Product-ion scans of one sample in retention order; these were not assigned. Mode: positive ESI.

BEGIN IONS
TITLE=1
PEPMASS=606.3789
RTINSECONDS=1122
603.403 100
604.400 96
604.434 66
173.078 64
603.926 37
183.086 36
420.484 35
264.175 33
109.101 32
355.083 31
311.315 30
443.185 30
465.379 29
401.939 29
501.298 27
541.527 27
301.142 27
569.902 27
603.521 27
195.806 26
264.123 25
285.011 25
477.301 25
504.454 25
541.383 25
562.372 25
595.407 25
602.426 25
177.127 24
217.108 24
565.979 24
604.543 24
252.085 24
344.899 24
325.220 23
214.060 22
END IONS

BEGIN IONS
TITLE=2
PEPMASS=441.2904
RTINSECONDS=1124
439.368 100
422.350 76
135.125 72
72.080 67
439.327 66
282.974 65
439.217 61
421.374 59
255.165 57
245.190 56
371.172 54
439.272 54
439.423 54
289.151 52
375.278 52
359.360 51
256.185 50
286.996 50
433.456 50
129.988 49
265.244 49
400.373 48
334.318 46
298.286 45
387.291 45
263.057 44
303.101 44
395.311 44
438.411 44
357.198 43
291.199 41
357.120 29
END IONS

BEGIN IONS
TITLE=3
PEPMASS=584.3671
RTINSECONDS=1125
582.395 100
135.121 65
573.896 58
225.891 57
532.102 54
249.189 52
581.913 49
455.316 48
226.955 47
371.156 47
499.380 47
238.043 46
298.165 46
581.405 44
409.303 42
581.556 41
371.966 40
519.841 40
428.077 38
146.122 37
535.422 37
483.339 36
546.509 36
217.099 34
END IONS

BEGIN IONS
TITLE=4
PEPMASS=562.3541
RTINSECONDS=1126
559.380 100
560.385 61
551.384 24
135.010 23
227.054 22
559.477 22
358.241 19
387.271 19
469.455 19
560.280 19
560.500 19
184.887 18
390.207 18
537.685 18
282.274 17
514.780 17
175.030 16
263.122 16
283.014 16
241.226 16
411.198 16
161.129 16
371.148 16
546.490 16
549.127 15
559.907 15
268.952 15
437.289 15
475.342 15
491.331 15
537.210 15
223.154 14
373.214 14
479.177 14
370.190 13
559.583 12
END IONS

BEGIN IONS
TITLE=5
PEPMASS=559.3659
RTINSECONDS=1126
557.402 100
557.362 68
259.733 48
554.865 46
405.254 44
422.405 44
100.075 43
351.794 42
408.329 42
170.112 41
425.228 41
453.176 40
265.212 39
83.026 38
187.113 38
489.330 38
120.949 38
211.998 38
557.328 38
359.221 37
495.966 37
328.105 36
218.039 35
329.242 35
435.862 35
205.185 34
246.963 34
159.124 33
490.149 33
556.472 33
245.882 32
433.398 32
557.104 29
556.362 26
END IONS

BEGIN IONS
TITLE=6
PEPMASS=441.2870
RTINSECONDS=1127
421.359 100
438.238 90
375.243 85
439.370 71
371.169 68
305.249 67
123.121 65
438.367 65
129.988 64
99.872 60
232.982 58
438.280 56
179.063 55
252.211 55
109.005 54
123.982 54
389.365 54
359.024 53
291.195 51
187.047 50
379.872 50
137.909 49
175.815 49
420.398 49
398.817 47
239.175 46
368.431 45
END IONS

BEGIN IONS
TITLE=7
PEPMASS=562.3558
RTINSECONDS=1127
559.378 100
560.379 47
173.078 40
560.114 32
559.502 31
310.323 27
181.940 27
491.353 26
146.112 25
157.120 25
221.136 25
261.130 25
392.305 25
223.243 24
309.279 24
559.930 21
122.059 21
363.234 21
559.889 21
375.177 20
442.339 20
405.114 20
520.172 20
545.485 20
313.303 19
406.946 19
467.322 19
473.192 19
560.516 19
366.268 19
455.208 19
521.248 19
294.192 18
513.398 18
387.283 18
549.411 18
END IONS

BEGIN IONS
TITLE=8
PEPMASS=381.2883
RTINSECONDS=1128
100.083 100
161.815 75
261.088 75
200.787 69
379.078 68
310.821 66
168.150 65
214.964 63
217.135 60
250.965 60
379.236 60
315.011 57
149.026 55
156.138 55
276.784 55
147.081 54
281.149 54
END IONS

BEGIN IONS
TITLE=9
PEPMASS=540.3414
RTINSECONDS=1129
538.389 100
442.299 82
537.354 64
285.740 59
537.391 57
193.115 56
397.086 55
297.293 53
217.103 49
122.096 45
485.336 45
538.679 44
193.081 43
149.063 42
537.132 41
261.127 40
349.294 39
371.168 39
270.289 38
536.570 37
210.997 36
377.216 36
383.162 36
481.420 36
521.408 36
390.706 35
529.864 35
496.999 35
373.922 34
453.181 34
282.279 33
537.880 33
537.570 31
538.580 29
END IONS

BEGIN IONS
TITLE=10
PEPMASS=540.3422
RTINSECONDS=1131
537.400 100
538.364 73
395.097 53
165.097 49
199.121 48
245.190 47
410.310 46
337.136 45
484.556 45
537.358 45
261.137 44
431.907 43
455.342 42
182.938 41
538.281 41
217.117 40
133.083 39
199.149 39
276.158 39
358.353 39
529.387 39
167.067 39
173.072 39
257.061 39
379.314 39
432.312 39
441.298 39
373.156 38
463.406 38
END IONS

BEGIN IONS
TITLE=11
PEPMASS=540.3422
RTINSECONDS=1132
377.977 100
282.269 92
381.282 91
538.594 89
335.074 88
232.933 83
173.084 75
537.394 75
537.611 74
158.966 71
416.038 71
297.104 69
538.239 69
402.006 68
327.312 66
521.371 66
298.275 65
390.257 65
529.865 65
243.066 63
537.888 63
181.943 62
298.168 62
315.148 62
538.376 62
505.397 60
205.119 58
227.179 58
442.290 58
464.778 58
538.499 58
441.310 57
498.357 57
210.049 55
455.292 55
485.410 55
END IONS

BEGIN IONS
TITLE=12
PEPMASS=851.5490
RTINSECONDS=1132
807.962 100
849.584 86
790.516 83
687.477 80
315.159 77
422.257 77
355.049 75
344.991 70
429.317 70
123.046 68
421.220 67
421.329 65
435.370 65
788.781 65
172.924 64
355.079 62
435.324 62
791.567 62
848.812 62
724.744 61
284.908 59
540.346 59
672.461 59
589.506 58
223.085 57
793.680 57
136.112 55
804.612 55
847.581 55
642.424 54
272.883 52
283.017 52
732.723 52
763.618 52
207.171 51
573.371 51
END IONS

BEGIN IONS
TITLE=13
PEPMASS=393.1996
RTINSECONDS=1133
327.191 100
348.952 89
391.396 86
224.145 71
243.122 70
285.242 66
227.090 63
243.240 61
391.204 60
329.206 59
305.705 54
375.329 54
390.294 54
124.972 53
391.277 51
390.258 50
END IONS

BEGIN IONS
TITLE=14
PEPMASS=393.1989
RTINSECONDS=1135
391.280 100
391.246 94
272.910 85
206.891 81
223.181 78
281.269 75
210.815 71
195.067 67
156.988 64
328.106 64
337.130 64
242.062 62
391.194 60
390.872 58
220.882 56
340.294 56
373.345 56
318.330 54
107.965 53
132.063 53
295.193 53
171.102 51
233.222 50
371.325 49
386.774 49
END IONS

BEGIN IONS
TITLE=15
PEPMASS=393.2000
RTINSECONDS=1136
163.141 100
101.085 92
313.662 92
359.160 86
299.145 85
354.974 85
347.320 81
360.330 81
123.088 80
323.134 80
107.971 76
117.023 76
120.986 76
391.189 76
310.305 75
291.307 71
315.325 69
203.785 68
332.162 68
209.052 66
247.248 66
270.086 66
352.155 66
167.039 64
165.087 63
226.053 63
337.118 63
179.140 61
325.144 61
289.306 59
347.276 59
377.215 59
391.317 56
END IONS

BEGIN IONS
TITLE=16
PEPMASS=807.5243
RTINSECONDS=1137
807.536 100
375.283 28
187.150 9
376.300 9
255.942 9
772.941 8
293.291 8
804.714 8
377.069 8
455.311 8
279.984 7
520.689 7
388.215 7
667.500 7
103.094 7
307.213 7
347.228 7
431.323 7
262.818 7
391.804 7
481.829 7
567.353 7
648.599 7
804.653 7
748.496 6
728.414 6
804.296 6
441.255 6
639.502 6
158.024 6
177.161 6
385.373 6
390.324 6
506.835 6
592.467 6
805.588 6
END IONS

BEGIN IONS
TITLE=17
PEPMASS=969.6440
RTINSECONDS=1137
173.084 100
691.343 96
620.924 91
551.496 88
419.183 82
717.555 82
921.630 79
503.078 77
662.214 77
741.689 75
305.200 71
397.236 71
952.372 71
779.395 70
445.303 68
795.413 68
162.070 66
300.303 66
805.680 66
217.100 64
268.994 64
792.542 64
859.614 64
966.736 64
363.283 63
411.330 63
480.825 63
551.451 63
630.684 63
901.809 63
955.661 63
965.810 63
967.736 55
END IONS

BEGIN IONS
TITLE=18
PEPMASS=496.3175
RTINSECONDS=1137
455.301 100
456.310 66
494.527 34
373.202 32
97.066 24
422.228 23
465.409 22
395.346 22
409.306 22
228.116 22
339.156 22
192.053 21
226.942 21
494.348 21
210.999 21
387.306 21
493.291 21
211.147 20
240.126 20
291.239 20
284.113 19
299.004 19
357.167 19
426.155 19
133.101 19
452.671 19
493.848 19
211.106 18
161.104 18
457.120 18
265.136 17
282.267 17
337.249 17
424.255 17
489.360 17
493.214 17
END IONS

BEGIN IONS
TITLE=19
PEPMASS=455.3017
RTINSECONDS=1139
371.160 100
453.213 68
358.301 65
96.893 63
397.364 63
379.253 62
240.167 58
351.112 56
453.304 55
417.995 54
452.294 54
401.314 52
201.906 51
452.479 50
302.668 49
453.273 49
177.109 46
327.241 46
345.177 46
352.912 46
412.972 46
121.102 45
173.075 43
419.343 43
438.406 43
382.450 42
371.199 40
450.230 38
453.461 38
452.340 36
END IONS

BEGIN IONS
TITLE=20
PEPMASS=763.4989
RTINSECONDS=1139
563.508 100
452.491 98
181.978 95
618.623 88
586.390 84
641.352 84
760.564 82
139.003 81
337.324 79
247.236 77
337.137 77
482.941 77
536.547 77
554.364 77
719.003 77
456.305 75
525.849 75
715.778 75
761.440 75
620.386 74
683.424 74
712.539 72
540.251 70
256.988 68
319.048 68
675.119 68
758.601 68
184.068 67
282.947 67
319.991 67
375.680 67
618.558 67
726.682 67
760.686 65
189.163 63
545.384 63
END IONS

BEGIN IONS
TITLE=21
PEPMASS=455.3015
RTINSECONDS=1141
452.801 100
358.308 96
453.293 81
453.334 71
452.298 63
359.813 57
389.369 57
359.304 54
344.182 51
391.221 51
211.030 49
431.270 49
181.077 48
226.919 48
221.139 46
224.189 46
396.368 46
452.401 46
291.019 45
142.937 44
295.966 44
371.163 42
387.134 42
417.315 42
453.248 42
316.156 41
395.327 41
374.353 40
429.391 40
452.435 40
383.461 39
329.173 38
413.267 38
315.151 37
453.397 31
END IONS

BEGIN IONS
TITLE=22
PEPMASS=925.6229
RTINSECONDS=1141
922.014 100
923.021 34
923.835 20
169.150 19
924.062 19
810.026 18
361.079 17
924.008 17
482.389 16
489.422 16
642.244 16
387.941 16
239.818 15
293.203 15
358.296 15
501.416 15
559.375 15
721.694 15
135.000 14
520.131 14
840.714 14
491.397 14
591.524 14
563.492 13
789.965 13
814.666 13
261.132 13
265.957 13
297.097 13
759.537 13
790.026 13
868.825 13
923.557 13
923.935 13
357.141 12
390.155 12
END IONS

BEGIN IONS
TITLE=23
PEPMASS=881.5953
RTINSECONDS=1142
217.104 100
455.317 33
129.990 27
879.798 25
877.830 25
451.216 24
265.958 24
218.116 23
434.272 22
349.167 21
397.824 21
798.275 21
61.061 20
359.247 20
631.035 20
481.167 20
550.891 20
879.065 20
237.105 19
268.955 19
219.028 19
475.312 19
520.118 19
704.384 19
840.005 19
688.903 18
456.298 18
655.634 18
801.455 18
490.387 17
512.520 17
818.536 17
181.946 17
335.906 17
466.234 17
545.253 17
END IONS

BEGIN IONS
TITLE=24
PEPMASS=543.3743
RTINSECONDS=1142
540.354 100
541.121 69
541.369 58
271.252 51
369.869 51
371.181 51
277.102 47
368.213 46
65.993 45
164.916 44
207.094 42
541.327 42
183.056 41
442.277 41
541.542 41
218.125 40
383.306 40
502.980 40
296.261 39
315.170 39
520.940 39
264.104 38
265.963 36
432.900 36
455.312 36
497.383 36
540.653 36
437.659 35
456.143 35
535.408 35
END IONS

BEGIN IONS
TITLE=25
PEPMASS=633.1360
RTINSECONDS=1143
631.441 100
631.517 48
283.054 29
223.064 22
372.105 19
374.102 19
564.499 17
173.073 17
371.107 15
322.202 14
157.120 14
447.117 14
231.136 14
491.826 14
631.101 14
150.046 13
209.029 13
301.934 13
193.001 13
357.064 13
405.114 13
545.395 13
243.156 12
326.331 12
585.489 12
144.077 12
299.056 12
630.489 12
301.051 12
404.826 12
513.196 11
436.869 11
489.401 11
585.027 11
153.023 11
208.141 11
END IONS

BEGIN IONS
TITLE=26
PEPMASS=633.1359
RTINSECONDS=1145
631.440 100
373.094 37
372.106 30
631.533 18
223.065 18
374.083 17
299.075 16
356.069 16
557.456 15
629.940 12
631.107 12
299.055 12
521.053 12
587.952 12
357.080 12
481.511 11
181.951 11
414.360 11
624.626 11
329.321 11
349.755 11
375.101 11
375.247 11
457.450 11
487.426 11
583.727 11
239.200 10
345.236 10
405.250 10
627.196 10
618.127 10
630.564 10
173.079 10
630.915 10
149.031 10
506.531 10
END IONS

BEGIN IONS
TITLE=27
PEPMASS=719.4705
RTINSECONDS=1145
496.271 100
585.180 75
265.163 69
631.517 65
715.515 62
212.239 60
271.914 56
528.097 54
301.135 53
655.599 53
217.109 52
525.141 52
715.447 51
716.097 51
119.082 50
164.010 49
393.216 49
499.834 49
669.508 49
210.168 48
253.291 47
424.227 47
717.437 47
244.169 46
301.702 45
717.536 45
488.212 44
543.424 44
286.941 43
483.361 43
699.565 43
129.990 42
427.945 42
482.844 42
563.988 42
633.141 42
END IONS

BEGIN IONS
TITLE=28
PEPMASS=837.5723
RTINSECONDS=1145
173.081 100
306.199 92
363.918 72
781.738 66
321.252 65
791.451 65
321.345 63
95.086 62
504.312 62
163.152 59
316.103 58
405.166 58
265.953 57
449.329 56
249.148 54
219.105 53
303.080 53
380.184 53
644.738 53
671.369 53
751.927 52
380.272 51
403.849 51
687.469 51
214.967 48
69.933 47
609.910 47
751.687 47
184.979 46
321.998 46
371.156 46
507.365 46
226.970 44
403.393 44
833.784 38
835.666 34
END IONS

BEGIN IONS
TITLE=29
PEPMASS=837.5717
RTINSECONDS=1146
173.076 100
835.568 40
244.159 37
789.794 37
774.481 35
107.971 34
834.608 33
375.293 32
518.335 30
355.308 30
169.194 29
275.817 28
255.217 28
545.964 28
257.119 27
215.180 27
588.517 27
267.261 26
659.743 26
344.297 25
483.354 25
568.359 25
235.010 24
266.922 24
720.604 24
403.325 23
636.074 23
715.297 23
591.451 23
615.393 23
671.967 23
723.620 23
479.020 22
628.572 22
833.622 22
835.772 22
END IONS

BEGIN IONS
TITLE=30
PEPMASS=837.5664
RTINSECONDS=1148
171.035 100
455.951 93
378.218 87
335.024 83
485.397 83
132.987 80
185.987 80
187.017 80
422.363 80
568.154 78
398.292 75
337.133 73
767.225 72
173.079 70
563.950 70
409.138 68
751.620 68
364.263 67
617.245 67
833.572 67
421.194 65
773.910 65
821.600 65
233.167 63
363.217 63
833.854 63
183.204 62
455.314 62
395.128 60
407.320 60
499.375 60
527.396 60
552.251 60
589.487 60
824.318 60
833.775 60
END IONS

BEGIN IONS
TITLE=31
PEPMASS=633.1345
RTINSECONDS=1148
631.436 100
631.068 14
173.075 12
231.157 8
211.992 8
581.545 8
631.103 8
267.967 8
615.960 8
199.070 7
566.808 7
606.410 7
630.584 7
630.509 7
205.045 7
372.107 7
501.347 7
535.393 7
183.105 6
586.991 6
311.245 6
427.319 6
442.297 6
465.684 6
561.532 6
629.575 6
575.422 6
603.154 6
473.430 6
586.186 6
593.306 6
613.596 6
264.194 5
371.106 5
379.283 5
452.892 5
END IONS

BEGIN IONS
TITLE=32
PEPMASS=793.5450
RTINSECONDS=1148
793.556 100
790.540 9
281.068 9
791.701 9
210.017 8
369.356 8
741.613 8
339.061 8
367.159 8
790.789 8
271.012 7
255.242 7
685.375 7
225.882 7
335.085 7
451.330 7
267.195 7
455.316 7
109.097 7
140.025 7
217.100 7
319.161 7
400.990 7
660.663 7
250.151 7
321.137 7
173.081 6
339.278 6
473.252 6
477.370 6
303.027 6
402.198 6
711.676 6
754.067 6
233.079 6
255.166 6
END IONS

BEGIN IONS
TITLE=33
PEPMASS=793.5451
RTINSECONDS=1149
157.020 100
791.703 98
790.626 50
135.005 48
347.225 48
538.032 44
688.446 42
188.053 40
565.161 40
366.740 40
440.374 40
137.097 39
143.102 38
455.301 37
500.043 36
97.101 35
789.409 35
349.189 34
589.504 34
166.972 33
269.861 33
427.221 33
492.386 33
647.126 33
135.116 32
237.086 32
315.163 32
362.882 32
372.227 32
563.346 32
677.427 32
217.100 31
217.179 31
245.118 31
267.127 31
541.415 31
END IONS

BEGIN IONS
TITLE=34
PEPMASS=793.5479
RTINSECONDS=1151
791.518 100
508.666 85
791.716 76
320.183 71
173.082 68
207.149 68
749.098 67
189.109 65
359.289 62
456.318 62
237.154 61
537.105 61
710.394 61
180.984 58
191.131 57
333.863 57
760.401 56
779.599 55
144.041 54
236.989 54
336.871 54
317.198 52
790.266 52
672.407 50
209.050 49
160.060 48
218.119 48
226.973 48
709.493 48
745.958 48
759.589 48
216.924 46
340.225 46
379.303 46
712.704 46
736.464 45
END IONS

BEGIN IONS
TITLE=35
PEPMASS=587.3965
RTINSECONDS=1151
173.080 100
244.172 66
260.931 55
459.316 52
542.150 52
336.137 50
453.825 50
583.901 50
585.398 46
511.449 45
543.383 45
500.396 43
585.532 43
411.736 42
455.340 42
143.870 41
316.107 41
440.902 41
443.467 41
419.343 39
431.308 39
503.347 39
124.159 38
466.915 38
481.246 38
529.399 38
585.327 33
585.485 33
END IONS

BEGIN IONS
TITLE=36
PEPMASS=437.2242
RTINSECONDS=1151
149.025 100
294.198 94
278.221 88
358.353 83
136.071 73
265.968 67
315.322 63
435.336 63
128.150 62
250.215 60
264.194 60
421.366 57
301.301 55
417.267 55
371.168 54
219.167 50
402.331 50
422.369 49
435.278 49
217.086 47
173.789 45
221.157 45
382.271 45
279.216 44
242.890 43
249.212 43
306.134 43
101.074 42
209.191 42
434.315 42
100.074 41
345.244 41
357.352 40
339.349 31
435.205 28
END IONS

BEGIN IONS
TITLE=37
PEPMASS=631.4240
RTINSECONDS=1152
244.166 100
273.190 94
629.217 90
629.418 90
173.075 85
283.963 84
537.903 76
573.692 74
227.252 73
332.283 71
465.367 68
469.274 66
629.582 66
352.160 65
389.319 63
445.334 63
206.957 61
261.234 61
627.559 61
629.340 61
537.548 60
250.146 58
298.104 58
403.278 58
435.248 58
587.475 58
629.494 58
459.260 56
595.482 56
441.309 55
564.473 48
629.086 47
END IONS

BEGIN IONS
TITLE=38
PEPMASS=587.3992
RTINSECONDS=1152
585.445 100
173.081 72
172.838 67
499.416 66
487.510 65
469.102 62
585.492 61
283.255 60
262.854 57
557.927 57
584.700 57
276.116 56
455.315 56
585.687 56
562.048 54
302.886 52
585.862 52
129.983 51
569.324 51
199.141 50
171.058 49
287.148 49
548.000 49
250.908 48
278.273 46
486.438 46
497.390 46
585.287 46
256.198 44
435.211 44
171.131 43
545.240 43
585.358 34
END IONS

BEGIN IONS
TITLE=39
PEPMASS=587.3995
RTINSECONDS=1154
587.408 100
173.079 13
584.360 8
122.103 7
478.698 7
575.996 7
455.297 6
585.406 6
441.302 6
235.098 6
356.942 6
292.688 6
312.307 6
315.110 6
485.345 6
237.973 5
543.071 5
283.134 5
341.121 5
288.015 5
234.171 5
422.237 5
493.703 5
585.532 5
371.160 5
481.402 5
547.281 5
585.356 5
455.352 5
471.375 5
522.995 5
334.237 5
404.333 5
473.339 5
583.881 5
287.154 4
END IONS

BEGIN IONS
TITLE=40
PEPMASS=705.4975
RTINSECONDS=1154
705.501 100
563.501 18
564.505 11
685.654 10
565.489 9
273.183 7
236.155 7
327.082 7
702.573 7
455.290 6
614.376 6
496.866 6
247.123 6
277.178 6
109.103 6
129.992 6
247.164 6
261.191 6
565.407 6
649.005 6
311.295 6
394.223 6
291.189 6
281.275 5
418.996 5
173.073 5
340.900 5
445.380 5
603.541 5
611.459 5
184.895 5
326.172 5
703.555 5
111.141 5
155.009 5
167.977 5
END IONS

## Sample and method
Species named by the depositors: Microbial and fungal isolates from lichen
Mass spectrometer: maXis
Material: agar culture extract
Data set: Lichen isolates
Accession: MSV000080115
